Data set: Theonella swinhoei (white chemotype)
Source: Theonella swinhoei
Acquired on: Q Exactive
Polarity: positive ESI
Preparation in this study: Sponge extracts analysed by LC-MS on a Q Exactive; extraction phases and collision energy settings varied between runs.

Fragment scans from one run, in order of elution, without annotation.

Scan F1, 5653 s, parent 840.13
  Ion m/z Rel. Int.
  175.133       100
  233.175        47
  313.196        19
  389.250        40
  447.292        58
  505.334        63
  563.375        54
  621.417        65
  679.458        77
  680.463        25
  737.502        65
  738.507        19
  795.544        75
  796.543        24

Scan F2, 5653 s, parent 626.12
  Ion m/z Rel. Int.
  149.023        28
  157.122        18
  175.133        39
  227.200       100
  233.174        17
  389.251         7
  407.817         6
  420.807         5
  425.827         9
  447.292        10
  481.817        12
  505.334         9
  563.376         9
  621.417        11

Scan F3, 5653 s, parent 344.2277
  Ion m/z Rel. Int.
   71.086         2
   87.045         4
   89.060       100
   90.064         4
   96.081         2
   98.985        30
  133.086        38
  134.090         2
  174.992         4
  177.112         4

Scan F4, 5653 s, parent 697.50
  Ion m/z Rel. Int.
  157.122        37
  175.133        95
  233.175        46
  331.208        30
  389.251        80
  447.292       100
  448.296        27
  505.334        93
  506.337        26
  563.376        84
  564.380        28
  621.418        78
  679.460        73
  680.463        29

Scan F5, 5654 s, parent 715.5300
  Ion m/z Rel. Int.
  149.024         9
  157.122        35
  175.133        84
  227.200       100
  228.204        12
  233.175        40
  291.216         8
  389.251        19
  447.293        24
  505.335        21
  563.377        23
  621.418        23
  679.460        21
  680.464         7

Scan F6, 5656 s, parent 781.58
  Ion m/z Rel. Int.
  175.133       100
  233.174        50
  313.199        14
  389.250        30
  393.297        30
  413.264        14
  447.292        53
  505.334        48
  525.348        14
  563.376        43
  621.418        51
  679.459        51
  737.501        51
  738.507        16

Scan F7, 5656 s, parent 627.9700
  Ion m/z Rel. Int.
  175.133        40
  227.200       100
  228.204        14
  233.175        18
  309.227         4
  389.251         6
  422.803        12
  447.292         9
  467.803         5
  481.817         4
  485.811         8
  505.337         8
  563.378         9
  621.419         9

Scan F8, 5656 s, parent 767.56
  Ion m/z Rel. Int.
  175.133       100
  176.136        10
  227.200        11
  233.175        49
  291.217         9
  447.292         9
  505.336        11
  563.377        12
  621.418        11
  679.458        15
  737.501        16
  764.860        12
  765.194        15
  765.501        24

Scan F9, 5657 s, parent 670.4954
  Ion m/z Rel. Int.
  149.023        14
  157.122        20
  175.133        53
  176.136         5
  227.200       100
  233.174        25
  291.216         6
  389.250        13
  447.292        16
  505.335        15
  563.376        11
  564.380         6
  621.416        14
  622.421         5

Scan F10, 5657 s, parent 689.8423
  Ion m/z Rel. Int.
  149.023        19
  157.122        39
  175.133       100
  176.136        11
  233.174        45
  291.215        10
  301.141        11
  389.251        19
  413.265        10
  447.291        20
  505.334        22
  563.376        21
  621.418        19
  679.461        20

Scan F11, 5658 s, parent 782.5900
  Ion m/z Rel. Int.
  175.133       100
  233.175        50
  389.251        62
  393.297        46
  413.265        21
  447.292        81
  505.334        75
  563.377        78
  621.418        84
  622.422        21
  679.460        83
  680.464        32
  737.502        87
  738.503        27

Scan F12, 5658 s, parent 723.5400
  Ion m/z Rel. Int.
  157.122        40
  159.138        13
  175.133       100
  233.174        49
  331.210        14
  389.251        38
  447.292        59
  495.264        14
  505.334        52
  563.377        44
  621.418        49
  679.459        53
  680.464        17
  721.473        27

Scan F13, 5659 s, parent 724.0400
  Ion m/z Rel. Int.
  157.122        42
  175.133       100
  233.175        41
  313.198        21
  331.209        23
  389.251        76
  447.292        91
  495.265        25
  505.335        83
  563.376        72
  621.418        76
  679.459        75
  721.469        19
  722.477        21

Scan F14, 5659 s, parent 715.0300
  Ion m/z Rel. Int.
  149.023         7
  157.122        31
  159.138         8
  175.133        76
  176.136         7
  227.200       100
  233.175        35
  291.215         7
  389.249        12
  447.293        17
  505.335        17
  563.376        19
  621.418        18
  679.459        16

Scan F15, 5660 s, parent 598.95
  Ion m/z Rel. Int.
  133.086        12
  149.024        17
  157.122        55
  175.133       100
  176.136        12
  233.174        33
  255.231        18
  313.273        15
  389.250        23
  425.827        20
  447.293        24
  505.335        24
  563.375        22
  597.305        11

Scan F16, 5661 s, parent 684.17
  Ion m/z Rel. Int.
  149.023        31
  157.122        41
  175.133       100
  233.175        46
  359.028        17
  389.250        22
  447.293        35
  496.267        21
  505.334        33
  563.375        24
  621.418        34
  679.460        35
  680.462        17
  681.462        14

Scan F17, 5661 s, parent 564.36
  Ion m/z Rel. Int.
  117.091        31
  133.086        54
  172.094        53
  173.079        13
  175.133        18
  177.112        12
  389.805        14
  403.785         9
  405.823         9
  407.816        63
  423.832        16
  425.827       100
  443.839        21
  481.817        62

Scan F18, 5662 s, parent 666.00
  Ion m/z Rel. Int.
  157.122        45
  175.133       100
  227.201        13
  233.174        47
  359.028        17
  389.250        39
  439.203        28
  440.207        14
  447.292        53
  495.266        57
  496.269        41
  505.334        44
  563.375        44
  621.419        42

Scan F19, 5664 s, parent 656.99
  Ion m/z Rel. Int.
  157.122        46
  159.138         9
  175.133       100
  176.136        11
  227.200        35
  233.175        53
  251.185         8
  291.216        10
  367.269         9
  389.250        16
  447.293        22
  505.333        17
  563.378        21
  621.418        22

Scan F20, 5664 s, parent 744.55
  Ion m/z Rel. Int.
  157.122        42
  175.133       100
  184.074        45
  233.175        45
  389.251        30
  413.266        24
  447.292        43
  505.333        37
  563.376        40
  621.418        40
  622.419        20
  679.460        48
  737.502        43
  738.504        23

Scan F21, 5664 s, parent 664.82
  Ion m/z Rel. Int.
  157.122        39
  175.133        88
  227.200        11
  233.174        39
  389.251        13
  439.203        44
  440.207        14
  447.293        20
  495.266       100
  496.269        45
  505.335        16
  551.329        16
  563.376        17
  621.418        18

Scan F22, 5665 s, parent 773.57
  Ion m/z Rel. Int.
  175.133       100
  176.136        11
  233.174        52
  383.203        25
  389.252        28
  413.266        23
  447.293        28
  505.333        28
  563.378        37
  621.417        33
  679.464        42
  737.503        36
  738.503        13
  771.487        31

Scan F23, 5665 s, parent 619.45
  Ion m/z Rel. Int.
  157.122        49
  175.133       100
  176.136        11
  227.201        11
  233.174        32
  291.216        10
  389.250        18
  447.293        19
  477.825        15
  495.832        16
  505.336        18
  563.374        26
  617.458        10
  619.443        37

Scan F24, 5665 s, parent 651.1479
  Ion m/z Rel. Int.
  149.023        10
  157.122        42
  159.138         9
  171.138         9
  175.133       100
  176.136         9
  227.200         8
  233.174        40
  265.961         9
  291.216         8
  447.290        10
  505.335        11
  563.374        10
  621.419        11

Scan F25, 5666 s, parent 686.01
  Ion m/z Rel. Int.
  149.023        44
  157.122        49
  175.133       100
  233.174        49
  359.028        17
  389.250        28
  447.292        40
  505.334        35
  563.376        34
  621.418        39
  679.459        43
  680.464        17
  683.434        20
  684.439        21

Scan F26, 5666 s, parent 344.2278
  Ion m/z Rel. Int.
   57.071         3
   71.086         3
   87.045         5
   89.060       100
   90.064         5
   96.081         3
   98.985        37
  133.086        39
  134.089         3
  174.992         5
  177.112         4

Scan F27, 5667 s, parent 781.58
  Ion m/z Rel. Int.
  175.133       100
  176.136        10
  233.175        47
  291.215        10
  389.250        21
  393.297        26
  413.265        11
  447.292        32
  505.334        31
  563.376        30
  621.418        35
  679.460        36
  680.460         9
  737.501        34

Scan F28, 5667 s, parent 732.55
  Ion m/z Rel. Int.
  157.122        34
  175.133       100
  176.136        12
  184.073        78
  233.175        45
  291.216        11
  389.249        11
  447.294        14
  505.332        13
  563.378        19
  621.417        12
  679.456        19
  730.000        51
  730.505        39

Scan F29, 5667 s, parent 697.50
  Ion m/z Rel. Int.
  157.122        26
  175.133        68
  233.174        39
  331.209        28
  389.250        81
  447.292       100
  448.296        25
  505.334        93
  506.337        26
  563.376        87
  564.378        28
  621.418        72
  622.423        25
  679.459        62

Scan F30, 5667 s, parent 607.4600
  Ion m/z Rel. Int.
  133.086        93
  157.122        50
  175.133       100
  177.112        20
  217.104        20
  233.175        40
  265.962        20
  313.197        12
  331.208        11
  389.251        37
  447.293        39
  505.335        35
  563.377        39
  605.394        17

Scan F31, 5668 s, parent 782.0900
  Ion m/z Rel. Int.
  175.133       100
  233.174        46
  331.207        15
  389.251        46
  393.297        38
  413.267        19
  447.293        59
  505.334        61
  563.377        53
  621.419        58
  622.420        17
  679.459        59
  737.501        58
  738.504        18

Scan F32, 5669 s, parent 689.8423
  Ion m/z Rel. Int.
  149.023        14
  157.122        38
  175.133       100
  176.136        11
  227.200        10
  233.174        44
  301.140        12
  389.251        19
  413.266        15
  447.292        23
  505.333        21
  563.375        19
  621.418        24
  679.459        23

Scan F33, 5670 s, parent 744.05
  Ion m/z Rel. Int.
  157.122        43
  175.133       100
  184.073        43
  233.175        52
  389.250        58
  413.266        38
  447.293        70
  505.334        68
  563.376        64
  621.418        70
  679.459        78
  680.465        38
  737.502        91
  738.506        33

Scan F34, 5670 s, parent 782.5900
  Ion m/z Rel. Int.
  175.133       100
  233.174        51
  331.209        30
  389.250        73
  393.297        53
  447.292        97
  505.334        87
  563.376        83
  621.418        88
  622.422        25
  679.459        93
  680.464        28
  737.501        79
  738.506        29

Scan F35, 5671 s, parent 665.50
  Ion m/z Rel. Int.
  157.122        19
  175.133        54
  233.174        24
  359.027        16
  389.250        22
  439.202        45
  447.291        26
  495.265       100
  496.268        46
  505.334        23
  551.329        18
  563.377        26
  621.418        22
  663.455        36

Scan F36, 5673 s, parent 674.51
  Ion m/z Rel. Int.
  149.023        18
  157.122        25
  159.138         6
  175.133        68
  176.136         5
  227.200       100
  228.204        19
  233.175        33
  291.215         6
  447.294         8
  505.333         8
  563.377         6
  621.417         9
  671.958         7

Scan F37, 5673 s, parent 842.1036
  Ion m/z Rel. Int.
  117.091       100
  157.122        31
  175.133        58
  233.175        27
  389.251        40
  447.292        49
  505.336        40
  563.377        49
  621.420        49
  622.420        24
  679.460        60
  737.497        49
  738.501        19
  795.547        37

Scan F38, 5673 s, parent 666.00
  Ion m/z Rel. Int.
  157.122        47
  175.133       100
  233.174        46
  331.209        25
  359.029        23
  389.251        76
  439.204        27
  447.293        88
  495.266        65
  496.268        47
  505.334        84
  563.377        76
  621.418        67
  663.460        28

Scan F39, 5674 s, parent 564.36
  Ion m/z Rel. Int.
  117.091        11
  133.086        42
  172.094        32
  173.078         9
  177.112         9
  389.806         9
  403.785         8
  405.823        10
  407.816        62
  423.832        15
  425.827       100
  443.838        26
  479.821        10
  481.816        63

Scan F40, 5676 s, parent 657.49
  Ion m/z Rel. Int.
  149.023         9
  157.122        44
  159.138         9
  175.133       100
  176.136         9
  227.200        35
  233.175        41
  291.216        10
  389.250        21
  447.293        24
  505.334        24
  563.376        25
  621.418        27
  622.421         8

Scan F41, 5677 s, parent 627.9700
  Ion m/z Rel. Int.
  175.133        27
  227.200       100
  228.204        14
  233.175        13
  377.806         4
  389.252         5
  422.804        16
  447.292         5
  467.800         6
  481.818         6
  485.812         8
  505.336         5
  563.376         6
  621.417         7

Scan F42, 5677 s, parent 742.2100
  Ion m/z Rel. Int.
  157.122        44
  175.133       100
  233.175        45
  299.062        17
  389.250        18
  413.266        18
  447.293        26
  505.335        27
  563.377        24
  621.418        31
  679.459        37
  737.502        36
  738.504        13
  739.508        14

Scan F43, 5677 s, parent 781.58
  Ion m/z Rel. Int.
  175.133       100
  233.175        53
  291.215        14
  389.250        32
  393.297        30
  413.265        13
  447.292        46
  505.335        45
  563.377        40
  621.418        48
  679.457        54
  680.468        15
  737.503        55
  738.504        15

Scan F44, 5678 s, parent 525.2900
  Ion m/z Rel. Int.
  227.200         5
  375.811         2
  377.806         5
  395.816         3
  404.791         3
  407.817         9
  408.818         4
  420.808        10
  422.803        23
  425.827        14
  426.829         5
  443.837         4
  481.817         5
  525.287       100

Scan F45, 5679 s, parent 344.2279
  Ion m/z Rel. Int.
   57.071         2
   71.086         3
   87.045         4
   89.060       100
   90.064         5
   96.081         3
   98.985        35
  133.086        37
  134.089         2
  174.992         4
  177.112         4

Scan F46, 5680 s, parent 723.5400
  Ion m/z Rel. Int.
  157.122        38
  159.138        10
  175.133       100
  233.174        44
  389.250        25
  447.292        39
  495.264        16
  505.334        35
  563.377        33
  621.418        40
  622.420        10
  679.461        34
  680.460        12
  721.472        20

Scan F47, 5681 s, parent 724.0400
  Ion m/z Rel. Int.
  157.122        41
  175.133       100
  233.175        48
  313.198        18
  331.209        23
  389.251        61
  447.292        81
  505.334        65
  563.377        60
  621.418        69
  622.421        15
  679.460        70
  680.464        20
  722.477        20

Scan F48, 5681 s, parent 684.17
  Ion m/z Rel. Int.
  149.023        29
  157.122        43
  175.133       100
  233.175        46
  359.028        27
  389.251        20
  447.292        27
  496.268        21
  497.271        11
  505.334        31
  563.376        29
  621.418        33
  679.460        34
  681.468        12

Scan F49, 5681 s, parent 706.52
  Ion m/z Rel. Int.
  227.200        53
  233.174       100
  234.178        16
  251.185        12
  291.215        26
  309.227        17
  367.268        11
  389.250        19
  447.293        22
  505.334        21
  563.377        22
  621.418        31
  679.459        32
  680.462        13

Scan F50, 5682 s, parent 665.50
  Ion m/z Rel. Int.
  157.122        41
  175.133        85
  233.175        36
  389.250        20
  439.203        39
  440.207        15
  447.293        24
  495.265       100
  496.269        46
  505.334        22
  551.331        17
  563.375        24
  621.418        21
  663.461        18

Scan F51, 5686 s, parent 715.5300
  Ion m/z Rel. Int.
  157.122        42
  159.138         9
  175.133        95
  227.200       100
  228.204        12
  233.174        51
  291.216        10
  389.250        27
  447.292        33
  505.334        29
  563.377        36
  621.419        35
  622.421         9
  679.460        32

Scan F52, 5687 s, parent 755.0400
  Ion m/z Rel. Int.
  175.133        74
  233.174        31
  331.209        29
  389.251        72
  447.292       100
  505.334        98
  506.337        26
  563.376        99
  564.379        28
  621.418        89
  622.423        27
  679.460        84
  680.462        26
  737.502        73

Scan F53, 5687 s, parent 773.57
  Ion m/z Rel. Int.
  175.133       100
  233.175        48
  291.216        13
  383.204        16
  389.250        15
  413.266        19
  447.292        19
  505.334        19
  563.376        22
  621.420        23
  679.457        20
  737.500        25
  738.505        10
  771.485        18

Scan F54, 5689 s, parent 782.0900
  Ion m/z Rel. Int.
  175.133       100
  233.175        41
  331.208        18
  389.251        48
  393.297        46
  413.265        21
  447.293        79
  505.335        67
  563.377        60
  621.418        79
  679.459        80
  680.462        27
  737.501        74
  738.506        24

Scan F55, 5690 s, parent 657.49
  Ion m/z Rel. Int.
  149.023         7
  157.122        48
  159.138        11
  175.133       100
  176.136        10
  227.200        23
  233.175        53
  291.216         9
  389.250        20
  447.292        31
  505.335        32
  563.376        28
  621.417        32
  622.419         7

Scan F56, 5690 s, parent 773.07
  Ion m/z Rel. Int.
  175.133       100
  176.137        12
  233.175        50
  291.215        13
  383.204        28
  413.265        34
  414.269        14
  447.293        16
  505.334        17
  563.375        21
  621.419        20
  679.459        22
  737.500        21
  771.485        28

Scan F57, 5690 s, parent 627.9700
  Ion m/z Rel. Int.
  149.023        15
  157.122        11
  175.133        24
  227.201       100
  228.204        15
  233.175         8
  377.804         6
  389.253         5
  422.803        18
  447.291         6
  485.811         5
  505.332         7
  563.375         5
  621.421         7

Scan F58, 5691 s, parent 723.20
  Ion m/z Rel. Int.
  157.122        39
  175.133       100
  176.137        12
  184.073        11
  233.175        42
  389.250        19
  447.294        26
  495.265        22
  505.334        26
  563.375        25
  621.418        27
  679.459        29
  680.464        11
  721.471        33

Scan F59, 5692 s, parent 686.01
  Ion m/z Rel. Int.
  233.175       100
  291.216        25
  359.027        38
  389.250        53
  409.265        21
  447.292        61
  505.334        65
  563.377        57
  564.378        21
  621.418        65
  679.460        73
  680.462        30
  683.433        35
  684.439        39

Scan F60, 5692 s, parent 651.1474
  Ion m/z Rel. Int.
  149.023        11
  157.122        42
  171.138        11
  175.133       100
  176.136        11
  227.200        12
  233.175        47
  265.962        13
  291.216        11
  362.149        12
  447.294        13
  505.335        14
  563.376        16
  621.417        15

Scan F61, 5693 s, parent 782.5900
  Ion m/z Rel. Int.
  175.133        82
  233.175        42
  331.209        24
  389.250        66
  393.297        42
  447.292        78
  505.333        74
  563.376        88
  621.418        83
  622.423        26
  679.459       100
  680.460        33
  737.501        90
  738.507        29

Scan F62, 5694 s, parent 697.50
  Ion m/z Rel. Int.
  157.122        35
  175.133        88
  233.175        40
  313.198        25
  331.209        29
  389.251        84
  447.292       100
  448.296        27
  505.335        95
  563.376        85
  621.418        74
  622.422        26
  679.459        73
  680.462        25

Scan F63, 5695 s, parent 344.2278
  Ion m/z Rel. Int.
   57.071         2
   71.086         3
   87.045         5
   89.060       100
   90.064         5
   96.081         3
   98.985        33
  133.086        39
  134.089         3
  174.992         4
  177.112         4

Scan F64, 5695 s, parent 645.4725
  Ion m/z Rel. Int.
  149.023         9
  157.122        39
  175.133       100
  233.174        46
  291.216        11
  362.148         9
  389.249        20
  425.737        13
  447.293        33
  452.724        13
  505.333        31
  563.375        33
  621.418        33
  622.418        14

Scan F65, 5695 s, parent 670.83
  Ion m/z Rel. Int.
  149.023         8
  157.122        17
  175.133        38
  227.200       100
  233.174        18
  389.250        13
  447.293        17
  448.297         6
  505.334        16
  506.335         7
  563.375        14
  564.378         6
  621.418        11
  622.422         7

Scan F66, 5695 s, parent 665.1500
  Ion m/z Rel. Int.
  157.122        38
  175.133        87
  233.174        35
  389.251        16
  439.203        37
  440.206        15
  447.292        19
  495.265       100
  496.268        47
  505.335        16
  551.328        17
  563.374        19
  621.418        24
  663.455        17

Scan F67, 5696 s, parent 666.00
  Ion m/z Rel. Int.
  157.122        40
  175.133        91
  233.174        40
  313.198        20
  331.209        27
  389.250        70
  447.293       100
  495.266        44
  496.267        22
  505.334        86
  563.375        75
  621.419        72
  622.421        20
  663.457        19

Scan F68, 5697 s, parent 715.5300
  Ion m/z Rel. Int.
  157.122        40
  175.133       100
  176.136        11
  227.201        98
  228.204        10
  233.175        47
  291.217        12
  389.251        17
  447.292        22
  505.335        26
  563.378        24
  621.417        26
  679.461        23
  680.464         9

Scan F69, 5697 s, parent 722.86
  Ion m/z Rel. Int.
  157.122        41
  159.138        12
  175.133       100
  184.074        15
  233.175        45
  291.214        10
  389.251        11
  447.292        24
  495.264        11
  505.335        21
  563.377        21
  621.418        23
  679.460        20
  680.465         9

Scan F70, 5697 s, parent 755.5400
  Ion m/z Rel. Int.
  157.122        34
  175.133       100
  233.174        45
  389.251        75
  447.292        88
  505.334        86
  506.337        25
  563.376        75
  621.418        75
  622.421        27
  679.459        78
  680.464        30
  737.502        73
  738.504        27

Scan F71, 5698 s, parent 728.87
  Ion m/z Rel. Int.
  157.122        38
  175.133       100
  233.175        55
  356.211        13
  389.250        32
  447.292        43
  505.333        41
  506.337        17
  563.376        38
  564.380        14
  621.418        36
  622.419        19
  679.459        37
  680.464        21

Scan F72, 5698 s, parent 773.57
  Ion m/z Rel. Int.
  175.133       100
  233.175        48
  383.205        38
  389.251        29
  413.266        39
  414.268        17
  447.291        29
  505.335        40
  563.376        32
  621.419        40
  679.459        36
  737.500        37
  738.504        14
  771.485        49

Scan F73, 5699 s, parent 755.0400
  Ion m/z Rel. Int.
  157.122        30
  175.133        80
  233.174        44
  389.251        83
  447.292       100
  448.296        29
  505.334        97
  563.376        97
  621.418        94
  622.423        32
  679.459        93
  680.464        40
  737.502        78
  738.504        33

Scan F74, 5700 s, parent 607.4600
  Ion m/z Rel. Int.
  133.086        70
  157.122        44
  175.133       100
  176.136        11
  177.112        18
  233.175        37
  265.961        16
  313.198        16
  331.209        21
  389.250        49
  447.293        61
  505.334        51
  563.378        47
  605.387        19

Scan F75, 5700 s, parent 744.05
  Ion m/z Rel. Int.
  157.122        40
  175.133       100
  184.073        32
  233.175        48
  389.250        36
  413.266        29
  447.293        50
  505.334        46
  563.377        44
  621.419        53
  679.460        52
  680.463        20
  737.501        66
  738.505        24
